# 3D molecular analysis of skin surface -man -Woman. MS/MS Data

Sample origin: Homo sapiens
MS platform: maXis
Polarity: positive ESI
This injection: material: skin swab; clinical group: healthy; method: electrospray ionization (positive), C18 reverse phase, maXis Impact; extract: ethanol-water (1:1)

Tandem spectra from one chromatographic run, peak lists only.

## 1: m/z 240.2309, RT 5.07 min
87.1212 : 0.115, 109.1037 : 0.101, 143.1633 : 0.061, 163.0824 : 0.111, 163.1510 : 0.123, 164.0828 : 0.081, 165.1323 : 0.098, 181.0596 : 0.076, 189.0518 : 0.108, 192.0382 : 0.025, 208.1245 : 0.128, 225.1145 : 0.115, 227.0897 : 0.120, 238.1446 : 0.091, 240.2317 : 1.000

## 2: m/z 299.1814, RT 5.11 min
117.0928 : 0.238, 119.0826 : 0.164, 147.1195 : 0.201, 152.0708 : 0.127, 153.1330 : 0.172, 159.1338 : 0.184, 165.0887 : 0.172, 185.9258 : 0.164, 186.0561 : 0.168, 207.0318 : 0.209, 228.0984 : 0.201, 233.0792 : 0.164, 239.2307 : 0.209, 240.2323 : 1.000, 240.2715 : 0.180, 241.2370 : 0.209, 242.1045 : 0.156, 250.9606 : 0.148, 254.1331 : 0.127, 257.2455 : 0.184, 258.2522 : 0.139, 259.2415 : 0.148, 261.2099 : 0.143, 275.2644 : 0.152, 282.2426 : 0.131, 287.0950 : 0.164, 297.2224 : 0.127, 299.1824 : 0.992

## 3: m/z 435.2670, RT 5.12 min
107.0799 : 0.167, 123.1081 : 0.125, 135.8202 : 0.171, 141.0894 : 0.191, 177.1202 : 0.214, 179.0884 : 0.183, 227.1288 : 0.132, 233.0701 : 0.160, 239.1191 : 0.125, 243.1058 : 0.171, 277.1532 : 0.183, 279.1614 : 0.234, 297.2018 : 0.144, 302.2152 : 0.167, 317.2198 : 0.175, 323.1495 : 0.167, 343.2159 : 0.136, 347.2172 : 0.245, 348.1784 : 0.136, 349.0740 : 0.156, 357.1148 : 0.191, 362.1992 : 0.128, 382.7206 : 0.152, 399.1813 : 0.148, 404.1955 : 0.136, 415.2735 : 0.140, 433.2574 : 0.389, 435.2715 : 1.000

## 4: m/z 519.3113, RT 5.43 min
87.9723 : 0.107, 105.0406 : 0.107, 161.1261 : 0.107, 167.1051 : 0.112, 171.1354 : 0.109, 175.0103 : 0.139, 205.1520 : 0.104, 207.0750 : 0.109, 235.1503 : 0.134, 278.2845 : 0.109, 299.1405 : 0.123, 344.7113 : 0.128, 354.1800 : 0.169, 419.2796 : 0.145, 433.2713 : 0.123, 436.1721 : 0.123, 447.3033 : 0.139, 472.4664 : 0.123, 480.4864 : 0.131, 485.2820 : 0.128, 486.3328 : 0.115, 491.0362 : 0.142, 491.2744 : 0.139, 495.2085 : 0.131, 499.2072 : 0.131, 507.4859 : 0.164, 517.2905 : 0.229, 519.3145 : 1.000

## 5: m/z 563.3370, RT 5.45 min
115.9199 : 0.067, 127.1108 : 0.056, 149.1278 : 0.062, 156.0109 : 0.059, 161.0933 : 0.059, 173.1458 : 0.059, 249.0946 : 0.058, 253.1032 : 0.055, 307.1906 : 0.074, 308.1402 : 0.064, 319.2368 : 0.056, 321.2064 : 0.064, 355.1995 : 0.055, 377.2234 : 0.066, 381.2117 : 0.060, 386.2372 : 0.063, 420.2378 : 0.055, 423.7336 : 0.056, 445.3018 : 0.059, 467.2462 : 0.062, 471.3509 : 0.058, 543.3217 : 0.062, 548.2637 : 0.072, 559.9765 : 0.111, 560.2450 : 0.056, 560.3127 : 0.067, 561.3234 : 0.125, 563.3418 : 1.000

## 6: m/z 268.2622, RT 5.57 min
113.9759 : 0.209, 127.1107 : 0.198, 135.0813 : 0.260, 137.1339 : 0.220, 166.9583 : 0.192, 173.8194 : 0.186, 191.1015 : 0.260, 210.2488 : 0.034, 223.2042 : 0.175, 238.2550 : 0.209, 239.2576 : 0.136, 250.2525 : 0.497, 251.2035 : 0.232, 251.2603 : 0.215, 265.7585 : 0.119, 266.1447 : 0.254, 268.2632 : 1.000

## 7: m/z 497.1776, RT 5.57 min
141.0586 : 0.216, 143.9764 : 0.176, 159.0836 : 0.182, 179.9845 : 0.233, 181.0434 : 0.233, 209.1277 : 0.244, 277.1830 : 0.233, 289.1458 : 0.170, 305.0939 : 0.273, 335.1664 : 0.199, 344.6924 : 0.205, 365.1217 : 0.267, 374.6838 : 0.318, 385.1581 : 0.188, 388.1481 : 0.233, 389.0230 : 0.233, 394.2458 : 0.244, 442.1862 : 0.222, 458.2760 : 0.205, 459.2522 : 0.250, 463.9646 : 0.295, 467.7492 : 0.222, 469.1320 : 0.188, 479.2739 : 0.176, 483.3128 : 0.193, 495.1903 : 0.256, 495.2952 : 0.375, 497.1760 : 1.000

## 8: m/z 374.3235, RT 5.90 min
103.9681 : 0.069, 123.0418 : 0.125, 131.0610 : 0.066, 149.0598 : 0.778, 149.0910 : 0.155, 150.0647 : 0.111, 172.1047 : 0.114, 197.9969 : 0.042, 208.1558 : 0.083, 255.2305 : 0.263, 255.8204 : 0.036, 256.2362 : 0.105, 257.2614 : 0.047, 258.0377 : 0.036, 261.1515 : 0.033, 262.1205 : 0.061, 281.9081 : 0.119, 293.0166 : 0.111, 300.8463 : 0.111, 315.1032 : 0.122, 343.7062 : 0.094, 357.2537 : 0.102, 358.7073 : 0.075, 359.2503 : 0.114, 366.9911 : 0.094, 372.0913 : 0.091, 372.1873 : 0.100, 374.3272 : 1.000

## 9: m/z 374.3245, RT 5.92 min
221.1333 : 0.182, 222.9187 : 0.123, 249.1382 : 0.108, 255.2303 : 0.292, 256.2355 : 0.114, 258.0793 : 0.105, 276.9244 : 0.092, 293.2176 : 0.117, 326.3163 : 0.074, 332.2175 : 0.126, 333.2014 : 0.098, 334.2594 : 0.065, 336.1653 : 0.138, 364.6956 : 0.092, 371.1359 : 0.046, 372.1873 : 0.129, 374.3293 : 1.000

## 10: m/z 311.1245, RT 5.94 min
131.1317 : 0.219, 136.1195 : 0.156, 142.9392 : 0.463, 151.0734 : 0.195, 153.0886 : 0.137, 155.1022 : 0.176, 160.1119 : 0.176, 160.9466 : 0.073, 163.0720 : 0.181, 167.1022 : 0.239, 178.0856 : 0.205, 183.1275 : 0.176, 193.1290 : 0.244, 206.1563 : 0.181, 230.2376 : 0.234, 274.1624 : 0.176, 275.1850 : 0.224, 294.2117 : 0.249, 295.2277 : 0.219, 301.1469 : 0.224, 304.0100 : 0.078, 308.3180 : 0.078, 309.1188 : 0.185, 309.1993 : 0.107, 311.1275 : 1.000

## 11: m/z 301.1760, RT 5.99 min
95.0848 : 0.070, 97.1002 : 0.215, 111.9472 : 0.151, 127.1197 : 0.290, 155.1443 : 0.194, 156.1425 : 0.129, 160.0137 : 0.237, 163.1509 : 0.215, 169.0893 : 0.161, 191.1014 : 0.032, 234.1652 : 0.065, 240.2653 : 0.161, 265.2071 : 0.226, 266.2763 : 0.199, 284.2925 : 0.527, 285.0281 : 0.140, 285.2701 : 0.097, 285.3003 : 0.188, 286.2896 : 0.118, 297.0954 : 0.285, 299.1608 : 0.231, 299.2191 : 0.226, 301.1763 : 1.000

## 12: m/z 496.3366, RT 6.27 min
104.1074 : 0.205, 123.0396 : 0.135, 124.9976 : 0.189, 133.0831 : 0.276, 173.0828 : 0.148, 184.0707 : 0.266, 208.1330 : 0.141, 227.2038 : 0.394, 228.2067 : 0.165, 239.1468 : 0.162, 259.1613 : 0.148, 265.1682 : 0.155, 285.1659 : 0.135, 329.1594 : 0.131, 331.1195 : 0.165, 393.2545 : 0.138, 401.2478 : 0.168, 425.2463 : 0.195, 428.1654 : 0.141, 450.3894 : 0.131, 455.2346 : 0.158, 463.2555 : 0.189, 474.2457 : 0.192, 477.6673 : 0.182, 478.3441 : 0.175, 482.2763 : 0.145, 493.3284 : 0.165, 496.3402 : 1.000

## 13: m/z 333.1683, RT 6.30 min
104.0669 : 0.398, 119.0847 : 0.296, 120.0859 : 0.111, 141.9559 : 0.380, 149.0561 : 0.731, 172.1230 : 0.306, 212.2447 : 0.232, 214.2473 : 0.380, 227.2004 : 0.445, 245.0990 : 0.333, 253.0458 : 0.370, 253.2134 : 1.000, 254.2115 : 0.760, 287.1725 : 0.259, 303.2332 : 0.491, 313.1833 : 0.343, 314.1819 : 0.380, 314.2711 : 0.768, 315.2623 : 0.324, 315.2906 : 0.463, 331.1881 : 0.370, 331.2151 : 0.426

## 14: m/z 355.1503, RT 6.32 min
85.1153 : 0.176, 111.0686 : 0.224, 116.0741 : 0.184, 147.0759 : 0.040, 154.9559 : 0.156, 163.1457 : 0.120, 199.9904 : 0.144, 210.1102 : 0.196, 215.1892 : 0.180, 225.7566 : 0.192, 227.0804 : 0.156, 242.1229 : 0.148, 272.1525 : 0.172, 295.2934 : 0.188, 296.3001 : 0.152, 313.1819 : 0.148, 331.1884 : 0.176, 331.3003 : 0.112, 332.3046 : 0.176, 335.0058 : 0.132, 338.1168 : 0.180, 343.0571 : 0.048, 352.3202 : 0.108, 353.2398 : 0.156, 353.3365 : 0.188, 355.1513 : 1.000

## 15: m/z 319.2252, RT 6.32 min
152.1124 : 0.674, 159.1161 : 0.935, 173.1900 : 0.131, 212.0910 : 0.914, 227.0174 : 0.957, 281.2568 : 1.000, 290.8979 : 0.740, 301.2089 : 0.740, 304.1696 : 0.435, 317.2195 : 0.935

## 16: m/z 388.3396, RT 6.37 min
116.9421 : 0.099, 132.1004 : 0.101, 149.0231 : 0.079, 150.1014 : 0.088, 166.8220 : 0.109, 167.0328 : 0.103, 173.0068 : 0.105, 177.1307 : 0.082, 189.8708 : 0.084, 216.1686 : 0.069, 222.1379 : 0.094, 223.0941 : 0.094, 238.1444 : 0.084, 256.8435 : 0.039, 262.1497 : 0.105, 273.7277 : 0.064, 283.2610 : 0.264, 290.1856 : 0.094, 322.3056 : 0.163, 326.0792 : 0.092, 328.1743 : 0.069, 349.1297 : 0.062, 350.1792 : 0.073, 359.4392 : 0.043, 367.1859 : 0.067, 373.2711 : 0.084, 380.2326 : 0.073, 388.3402 : 1.000

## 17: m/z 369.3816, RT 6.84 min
80.9855 : 0.055, 92.9964 : 0.127, 95.0848 : 0.077, 231.0507 : 0.091, 252.2581 : 0.055, 268.2691 : 0.082, 282.2760 : 0.064, 309.2098 : 0.057, 323.0994 : 0.098, 324.2949 : 0.093, 324.3252 : 0.214, 325.3122 : 0.173, 325.3192 : 0.082, 325.3333 : 0.125, 326.3380 : 0.073, 327.2051 : 0.043, 336.2676 : 0.105, 345.2062 : 0.161, 351.2825 : 0.084, 353.2348 : 0.084, 357.1636 : 0.075, 367.1515 : 0.080, 367.1935 : 0.095, 367.2439 : 0.095, 367.2736 : 0.102, 367.3041 : 0.048, 369.3841 : 1.000

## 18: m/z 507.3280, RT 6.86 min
195.1008 : 0.050, 197.1663 : 0.045, 207.1322 : 0.045, 222.1351 : 0.047, 243.1556 : 0.050, 255.2288 : 0.046, 282.2795 : 0.061, 298.1428 : 0.061, 319.2153 : 0.050, 397.2314 : 0.055, 418.3914 : 0.052, 421.2232 : 0.059, 454.4113 : 0.046, 455.3537 : 0.056, 461.0627 : 0.074, 466.2311 : 0.061, 467.2416 : 0.057, 471.1994 : 0.061, 472.0985 : 0.051, 486.2974 : 0.054, 497.1989 : 0.048, 499.9854 : 0.064, 504.2803 : 0.116, 504.4457 : 0.048, 504.7855 : 0.057, 505.3065 : 0.065, 505.3371 : 0.045, 507.3289 : 1.000

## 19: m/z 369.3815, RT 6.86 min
172.1963 : 0.067, 185.8879 : 0.065, 187.9096 : 0.030, 188.1825 : 0.030, 191.1869 : 0.069, 201.2112 : 0.079, 227.1346 : 0.057, 238.9007 : 0.035, 278.2611 : 0.067, 278.9355 : 0.100, 298.8409 : 0.030, 324.3275 : 0.083, 325.0092 : 0.035, 325.3337 : 0.059, 326.3346 : 0.073, 326.7950 : 0.041, 327.1981 : 0.071, 333.1110 : 0.071, 335.0354 : 0.085, 349.0072 : 0.085, 351.2903 : 0.073, 353.0046 : 0.077, 361.1660 : 0.037, 367.0755 : 0.061, 367.1403 : 0.083, 367.1899 : 0.081, 367.2431 : 0.091, 369.3829 : 1.000

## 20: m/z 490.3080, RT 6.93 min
133.0878 : 0.267, 149.1277 : 0.239, 207.1407 : 0.317, 221.1187 : 0.222, 227.0986 : 0.250, 255.2385 : 0.300, 327.2232 : 0.261, 331.2137 : 0.222, 358.9489 : 0.250, 365.1332 : 0.233, 371.2053 : 0.250, 388.7562 : 0.244, 424.3398 : 0.222, 424.8799 : 0.222, 448.0188 : 0.233, 449.0599 : 0.278, 453.2901 : 0.367, 455.3111 : 0.222, 475.3777 : 0.222, 480.3246 : 0.256, 487.2759 : 0.278, 487.3734 : 0.861, 487.8423 : 0.328, 488.2654 : 0.217, 488.3118 : 0.500, 488.3565 : 0.667, 488.7640 : 0.239, 490.3042 : 1.000

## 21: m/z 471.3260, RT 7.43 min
121.1000 : 0.067, 142.9420 : 0.064, 180.0858 : 0.077, 218.2188 : 0.067, 229.1576 : 0.051, 243.0963 : 0.055, 255.2350 : 0.085, 265.2685 : 0.051, 283.9503 : 0.054, 287.1960 : 0.054, 314.1783 : 0.066, 348.3638 : 0.052, 366.3051 : 0.058, 383.2149 : 0.057, 394.2929 : 0.055, 401.2275 : 0.066, 414.0258 : 0.064, 439.2860 : 0.050, 443.2747 : 0.067, 447.2213 : 0.051, 448.2416 : 0.064, 455.0219 : 0.055, 468.3043 : 0.051, 468.4981 : 0.058, 469.2682 : 0.071, 469.3521 : 0.064, 469.7698 : 0.057, 471.3282 : 1.000

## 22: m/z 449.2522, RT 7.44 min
109.1035 : 0.038, 135.1158 : 0.058, 150.8190 : 0.053, 162.0948 : 0.044, 167.1021 : 0.060, 173.0747 : 0.061, 175.0256 : 0.049, 175.9062 : 0.056, 179.0589 : 0.038, 219.0191 : 0.054, 235.1650 : 0.040, 243.9068 : 0.043, 290.1582 : 0.060, 331.7024 : 0.057, 333.2085 : 0.043, 339.2814 : 0.040, 348.7910 : 0.041, 368.9772 : 0.048, 369.2967 : 1.000, 370.2954 : 0.149, 371.3357 : 0.046, 372.3138 : 0.054, 446.3009 : 0.045, 446.9445 : 0.058, 447.2688 : 0.040, 447.3472 : 0.038, 447.3990 : 0.053, 449.2570 : 0.262

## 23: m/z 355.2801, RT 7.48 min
98.0832 : 0.050, 99.0613 : 0.050, 101.0422 : 0.072, 114.0862 : 0.069, 119.0911 : 0.083, 130.9220 : 0.050, 135.1204 : 0.076, 139.8649 : 0.076, 153.0884 : 0.055, 164.1539 : 0.066, 195.2117 : 0.053, 225.2185 : 0.072, 227.1942 : 0.044, 234.9758 : 0.042, 241.9339 : 0.062, 245.1923 : 0.061, 293.2924 : 0.069, 308.1499 : 0.078, 313.2932 : 0.059, 314.2804 : 0.048, 315.2903 : 0.044, 331.3009 : 0.139, 332.3044 : 0.070, 333.3102 : 0.142, 337.2388 : 0.053, 348.0814 : 0.069, 352.8880 : 0.073, 355.2816 : 1.000

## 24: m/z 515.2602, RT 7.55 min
93.9237 : 0.095, 142.9392 : 0.224, 151.1491 : 0.102, 167.1125 : 0.088, 172.8521 : 0.090, 207.1117 : 0.151, 221.1509 : 0.092, 227.1980 : 0.095, 239.1402 : 0.088, 252.2167 : 0.088, 261.1362 : 0.107, 308.7336 : 0.134, 311.2357 : 0.139, 351.2522 : 0.131, 367.2006 : 0.112, 412.3061 : 0.109, 441.4408 : 0.097, 448.3677 : 0.102, 464.5428 : 0.163, 477.3795 : 0.095, 482.3102 : 0.270, 482.8133 : 0.153, 483.3120 : 0.097, 483.8329 : 0.092, 494.9503 : 0.102, 513.3159 : 0.095, 513.3568 : 0.148, 515.2610 : 1.000

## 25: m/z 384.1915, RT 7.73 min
95.0964 : 0.096, 96.0907 : 0.058, 137.8292 : 0.121, 147.1170 : 0.119, 152.9974 : 0.076, 191.9524 : 0.105, 213.7726 : 0.056, 235.0796 : 0.061, 249.7794 : 0.101, 272.0675 : 0.197, 272.2772 : 0.087, 274.8779 : 0.013, 278.9816 : 0.150, 282.8613 : 0.043, 291.0472 : 0.054, 301.1778 : 0.058, 319.8055 : 0.070, 323.2637 : 0.101, 339.2669 : 0.072, 346.2014 : 0.099, 368.3930 : 0.076, 368.7739 : 0.072, 368.8923 : 0.072, 373.2900 : 0.112, 381.3509 : 0.052, 382.2804 : 0.076, 384.1938 : 1.000

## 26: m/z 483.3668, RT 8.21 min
94.0763 : 0.069, 107.0860 : 0.064, 188.0977 : 0.075, 194.9783 : 0.066, 210.1217 : 0.055, 211.1298 : 0.056, 227.1243 : 0.065, 228.1524 : 0.051, 239.2420 : 0.057, 265.2393 : 0.057, 272.1913 : 0.074, 287.2027 : 0.052, 323.2280 : 0.051, 343.8575 : 0.053, 359.2527 : 0.077, 393.3450 : 0.061, 445.3682 : 0.057, 451.1708 : 0.049, 452.3089 : 0.354, 452.8014 : 0.158, 453.3083 : 0.053, 460.1266 : 0.061, 463.8270 : 0.052, 467.3099 : 0.051, 479.9665 : 0.052, 481.3477 : 0.069, 481.7865 : 0.056, 483.3665 : 1.000

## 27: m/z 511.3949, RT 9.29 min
133.0762 : 0.192, 188.1032 : 0.308, 193.1208 : 0.154, 224.8575 : 0.135, 226.9515 : 0.216, 235.2415 : 0.139, 238.9067 : 0.245, 242.9258 : 0.183, 273.1714 : 0.192, 282.1924 : 0.197, 293.2110 : 0.149, 339.3404 : 0.130, 369.2673 : 0.168, 435.2159 : 0.250, 441.2950 : 0.091, 453.8129 : 0.139, 463.3687 : 0.183, 469.3616 : 0.202, 470.3785 : 0.197, 471.7133 : 0.207, 493.9463 : 0.053, 506.2619 : 0.096, 508.5813 : 0.197, 509.3072 : 0.101, 509.3601 : 0.173, 509.5723 : 0.154, 509.8104 : 0.284, 511.3967 : 1.000

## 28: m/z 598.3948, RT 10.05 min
432.5126 : 0.161, 437.1735 : 0.123, 439.7533 : 0.140, 508.1711 : 0.120, 527.2037 : 0.144, 532.8535 : 0.116, 548.3419 : 0.140, 553.6860 : 0.158, 555.4349 : 0.154, 562.3896 : 0.127, 564.3689 : 0.171, 575.3632 : 0.120, 576.4809 : 0.178, 595.3654 : 0.154, 595.3958 : 0.164, 595.4387 : 0.205, 595.7107 : 0.120, 595.8982 : 0.168, 596.6292 : 0.178, 598.3934 : 1.000

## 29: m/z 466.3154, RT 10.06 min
133.0853 : 0.294, 188.1004 : 0.062, 243.2329 : 0.038, 244.1432 : 0.213, 265.1615 : 0.219, 297.1535 : 0.300, 308.2654 : 0.106, 323.8330 : 0.344, 329.1700 : 0.200, 329.6866 : 0.231, 343.3299 : 0.169, 395.2182 : 0.162, 403.2194 : 0.269, 420.3227 : 0.162, 426.1576 : 0.181, 430.8090 : 0.269, 438.2395 : 0.206, 452.4146 : 0.094, 455.8204 : 0.094, 466.3170 : 1.000

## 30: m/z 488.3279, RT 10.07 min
120.0968 : 0.180, 185.0799 : 0.201, 226.8944 : 0.227, 227.1973 : 0.144, 287.1656 : 0.232, 341.3524 : 0.155, 351.1965 : 0.283, 363.7383 : 0.320, 396.2279 : 0.186, 424.1918 : 0.186, 430.8048 : 0.180, 463.9384 : 0.242, 466.2176 : 0.165, 477.3451 : 0.134, 477.8322 : 0.237, 478.3283 : 0.217, 484.1090 : 0.098, 485.3066 : 0.273, 485.3798 : 0.150, 485.8535 : 0.448, 488.3312 : 1.000

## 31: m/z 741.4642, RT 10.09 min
242.9257 : 0.500, 463.8742 : 0.419, 471.3026 : 0.500, 573.4743 : 0.477, 628.0292 : 0.454, 647.0046 : 0.663, 670.8734 : 0.454, 673.3605 : 0.500, 675.3245 : 0.407, 696.5344 : 0.430, 696.7640 : 0.558, 697.0894 : 0.500, 697.4468 : 0.721, 697.7746 : 0.896, 698.7529 : 0.605, 711.4686 : 0.430, 714.8331 : 0.477, 716.1055 : 0.675, 725.9230 : 0.593, 737.8875 : 0.546, 738.3958 : 0.546, 738.4877 : 0.454, 738.9313 : 0.500, 739.0063 : 0.477, 739.1315 : 0.570, 739.6348 : 0.546, 739.7647 : 0.616, 741.4747 : 1.000

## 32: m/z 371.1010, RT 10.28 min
219.8829 : 0.354, 222.9333 : 0.248, 266.9989 : 0.230, 267.9852 : 0.168, 285.0277 : 0.434, 348.8318 : 0.283, 355.0695 : 1.000, 356.0581 : 0.319, 357.0678 : 0.699
